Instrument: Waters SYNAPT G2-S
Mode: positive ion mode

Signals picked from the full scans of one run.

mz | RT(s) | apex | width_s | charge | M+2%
178.870 | 1110 | 8.2e2 | 22 | - | -
708.118 | 1111 | 6.2e2 | 13 | - | -
160.898 | 1112 | 1.1e3 | 65 | - | -
439.164 | 1113 | 1.3e3 | 83 | - | -
762.210 | 1113 | 7.3e2 | 8 | - | -
835.233 | 1115 | 1.1e3 | 6 | - | -
708.118 | 1121 | 6.2e2 | 17 | 1 | -
706.119 | 1124 | 1.2e3 | 23 | - | -
402.402 | 1138 | 7.3e2 | 70 | 1 | -
691.585 | 1139 | 8.5e2 | 45 | 1 | -
706.120 | 1147 | 1.1e3 | 20 | - | -
781.142 | 1157 | 6.4e2 | 10 | - | -
666.575 | 1161 | 1.2e3 | 21 | 1 | -
241.268 | 1161 | 7.5e2 | 108 | - | -
681.565 | 1163 | 9.3e2 | 34 | - | -
247.036 | 1164 | 5.6e2 | 11 | - | -
706.119 | 1167 | 8.7e2 | 56 | - | -
460.470 | 1170 | 6.1e2 | 28 | - | -
688.187 | 1177 | 1.1e3 | 49 | - | -
423.188 | 1183 | 6.6e2 | 11 | - | -
836.211 | 1183 | 6.4e2 | 4 | - | -
265.111 | 1185 | 7.9e2 | 18 | - | -
402.090 | 1195 | 9.2e2 | 24 | - | -
835.212 | 1196 | 8.7e2 | 12 | - | -
169.131 | 1198 | 6.6e2 | 17 | - | -
488.500 | 1198 | 5.5e2 | 11 | - | -
836.222 | 1200 | 1.1e3 | 81 | - | -
460.470 | 1203 | 6.4e2 | 18 | - | -
265.112 | 1203 | 5.7e2 | 13 | - | -
681.565 | 1204 | 7.3e2 | 17 | - | -
836.228 | 1205 | 8.2e2 | 8 | - | -
312.151 | 1208 | 5.5e2 | 13 | - | -
530.519 | 1211 | 6.2e2 | 36 | - | -
423.191 | 1216 | 8.3e2 | 97 | - | -
780.137 | 1218 | 7.9e2 | 46 | - | -
139.912 | 1218 | 5.9e2 | 18 | - | -
401.209 | 1221 | 6.3e2 | 27 | 1 | -
691.585 | 1223 | 7.2e2 | 52 | - | -
706.120 | 1227 | 7.0e2 | 17 | - | -
781.141 | 1228 | 6.2e2 | 13 | - | -
